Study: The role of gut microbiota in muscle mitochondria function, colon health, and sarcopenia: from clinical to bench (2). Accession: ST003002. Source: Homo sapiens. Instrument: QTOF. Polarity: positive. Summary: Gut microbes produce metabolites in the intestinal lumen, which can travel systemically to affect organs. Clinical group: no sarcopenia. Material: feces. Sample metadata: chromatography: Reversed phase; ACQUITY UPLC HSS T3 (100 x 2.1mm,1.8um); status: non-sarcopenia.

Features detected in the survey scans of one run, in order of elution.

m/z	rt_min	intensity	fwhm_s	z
371.227	3.08	1.1e3	2	-
291.086	3.08	1.0e3	3	-
183.095	3.08	7.6e2	2	-
111.044	3.08	3.5e2	8	-
139.039	3.08	3.4e2	3	-
70.065	3.08	2.6e2	3	-
251.127	3.09	5.1e2	25	-
79.055	3.09	4.5e2	29	-
127.006	3.09	7.3e2	3	-
120.081	3.09	6.6e2	5	-
312.144	3.09	6.1e2	4	-
291.171	3.09	5.7e2	3	-
203.155	3.09	3.8e2	2	-
94.041	3.09	3.3e2	10	-
295.079	3.10	1.1e3	3	-
265.105	3.10	1.0e3	21	-
130.065	3.10	6.9e2	10	-
223.094	3.10	6.8e2	24	-
144.081	3.10	3.2e2	8	-
269.137	3.11	6.7e2	14	-
109.064	3.11	5.7e2	33	-
191.107	3.11	3.6e2	18	-
239.138	3.12	9.2e2	3	-
227.127	3.12	8.2e2	25	-
153.055	3.12	6.8e2	4	-
311.147	3.12	4.7e2	26	-
253.143	3.12	4.2e2	17	-
123.081	3.12	4.2e2	27	-
207.101	3.13	1.2e3	15	-
330.239	3.13	8.5e2	7	-
99.044	3.13	8.4e2	37	-
267.085	3.13	6.4e2	2	-
171.101	3.13	4.7e2	20	-
149.096	3.13	3.5e2	19	-
297.131	3.13	3.4e2	6	-
159.992	3.13	3.2e2	15	-
238.107	3.14	6.4e2	2	-
93.070	3.14	4.2e2	20	-
271.117	3.14	3.8e2	2	-
177.948	3.14	3.5e2	4	-
100.076	3.14	1.4e3	4	-
293.099	3.14	6.8e2	4	-
188.127	3.14	6.1e2	3	-
210.111	3.14	4.9e2	2	-
277.106	3.14	2.7e2	3	-
356.185	3.15	5.7e2	4	-
159.149	3.15	5.1e2	2	-
400.139	3.16	8.7e2	6	1
377.145	3.16	6.0e2	2	-
244.097	3.16	4.4e2	2	-
424.135	3.17	1.1e3	4	-
95.049	3.17	7.7e2	13	-
440.110	3.17	3.8e2	3	-
113.964	3.17	2.8e2	6	-
328.190	3.18	5.2e2	3	-
354.145	3.18	4.1e2	4	-
267.177	3.18	3.6e2	4	-
85.065	3.18	2.9e2	5	-
193.084	3.19	5.7e2	47	-
388.139	3.19	3.8e2	4	-
285.129	3.19	2.9e2	2	-
342.170	3.19	5.8e2	3	-
232.003	3.19	3.6e2	12	-
191.022	3.20	2.9e2	5	-
256.964	3.21	1.2e3	61	-
282.170	3.21	8.3e2	3	-
215.126	3.21	5.5e2	13	-
227.175	3.21	4.7e2	4	-
130.159	3.21	4.5e2	5	-
169.077	3.22	8.6e2	4	-
185.115	3.22	6.4e2	11	-
316.223	3.22	5.3e2	5	-
169.122	3.22	4.9e2	22	-
249.111	3.22	4.2e2	18	-
239.127	3.22	4.2e2	7	-
289.118	3.22	4.0e2	3	-
97.065	3.22	3.6e2	12	-
70.958	3.22	3.3e2	7	-
267.159	3.22	3.0e2	4	-
340.258	3.23	5.6e2	4	-
255.121	3.23	3.8e2	5	-
167.106	3.24	1.3e3	22	-
446.259	3.24	4.9e2	2	-
295.153	3.24	3.3e2	3	-
146.060	3.24	3.2e2	2	-
288.217	3.24	3.1e2	3	-
125.026	3.24	2.6e2	5	-
221.117	3.24	2.6e2	4	-
225.111	3.24	1.1e3	13	-
269.174	3.24	1.0e3	3	-
256.166	3.24	9.9e2	3	-
453.208	3.24	7.9e2	2	-
415.253	3.24	7.0e2	2	-
211.133	3.24	5.6e2	21	-
344.254	3.24	5.0e2	2	-
91.055	3.24	3.5e2	29	-
307.115	3.24	2.6e2	4	-
311.183	3.25	4.3e2	2	-
98.962	3.25	3.6e2	6	-
333.217	3.26	1.3e3	3	-
165.091	3.26	7.7e2	13	-
359.228	3.26	4.4e2	3	-
192.066	3.26	4.4e2	4	-
418.148	3.26	3.9e2	2	-
182.081	3.26	3.6e2	2	-
179.107	3.26	3.1e2	5	-
137.060	3.26	2.6e2	2	-
237.123	3.27	1.3e3	5	-
209.117	3.27	1.1e3	22	-
258.206	3.27	8.5e2	3	-
183.099	3.27	8.4e2	11	-
279.121	3.27	5.2e2	4	-
113.060	3.27	5.2e2	41	-
241.100	3.27	4.3e2	2	-
87.044	3.27	4.2e2	13	-
283.115	3.27	4.0e2	20	-
107.086	3.27	3.5e2	16	-
346.234	3.27	2.8e2	5	-
245.096	3.28	1.3e3	2	-
373.244	3.28	4.5e2	8	-
281.136	3.28	4.5e2	6	-
267.078	3.28	4.1e2	2	-
332.217	3.29	7.8e2	3	-
282.191	3.29	5.5e2	2	-
302.207	3.31	4.8e2	2	-
307.048	3.34	5.5e2	2	-
191.070	3.34	6.4e2	4	-
149.060	3.35	9.0e2	4	-
210.110	3.36	6.9e2	3	-
120.081	3.36	4.5e2	4	-
206.081	3.37	1.0e3	3	-
138.092	3.37	7.9e2	2	-
262.047	3.37	4.5e2	2	-
347.123	3.38	7.2e2	2	-
339.083	3.38	3.2e2	2	-
497.235	3.39	5.9e2	2	-
247.058	3.39	5.7e2	2	-
420.164	3.39	4.9e2	2	-
194.154	3.39	4.1e2	2	-
135.081	3.39	3.3e2	8	-
316.223	3.39	5.9e2	6	-
368.243	3.39	5.6e2	3	-
163.075	3.40	1.3e3	4	-
459.211	3.40	7.6e2	4	-
281.093	3.40	4.3e2	5	-
69.070	3.41	5.8e2	2	-
207.065	3.41	4.8e2	3	-
186.112	3.41	3.7e2	2	-
122.965	3.41	3.5e2	4	-
53.020	3.41	2.8e2	3	-
70.958	3.41	2.5e2	5	-
213.043	3.42	4.2e2	2	-
374.228	3.42	4.1e2	3	-
115.076	3.43	4.0e2	2	-
338.206	3.43	3.9e2	6	-
125.026	3.43	3.5e2	3	-
349.212	3.44	6.7e2	3	-
94.041	3.44	3.7e2	11	-
309.131	3.44	3.0e2	7	-
376.175	3.44	9.7e2	4	-
350.243	3.44	5.3e2	3	-
306.181	3.44	4.2e2	4	-
253.105	3.44	2.9e2	6	-
208.170	3.45	1.2e3	3	-
249.134	3.45	7.3e2	2	-
184.096	3.45	4.8e2	6	-
214.144	3.46	1.3e3	2	-
98.962	3.47	4.0e2	4	-
330.200	3.47	3.7e2	3	-
160.133	3.47	3.2e2	4	-
131.930	3.47	2.4e2	4	-
209.080	3.48	1.0e3	3	-
250.107	3.48	8.9e2	3	-
81.033	3.48	3.9e2	6	-
109.065	3.49	7.8e2	5	-
344.254	3.49	7.2e2	17	-
361.204	3.49	6.3e2	13	-
69.995	3.49	3.5e2	7	-
255.122	3.49	3.5e2	5	-
195.102	3.49	3.4e2	12	-
495.296	3.49	5.6e2	5	-
68.994	3.49	4.2e2	14	-
107.049	3.49	3.3e2	2	-
137.097	3.49	2.6e2	2	-
475.193	3.50	7.5e2	3	-
283.116	3.50	7.3e2	6	-
376.139	3.50	5.0e2	3	-
131.950	3.50	4.3e2	5	-
318.182	3.50	3.7e2	3	-
139.075	3.50	3.3e2	4	-
339.104	3.50	3.2e2	2	-
186.112	3.51	4.0e2	3	-
323.149	3.51	3.8e2	5	-
159.992	3.51	3.1e2	9	-
141.091	3.51	2.7e2	6	-
239.089	3.52	9.9e2	5	-
170.118	3.52	6.7e2	3	-
541.261	3.52	5.3e2	2	-
199.096	3.52	3.9e2	5	-
121.102	3.52	3.8e2	4	-
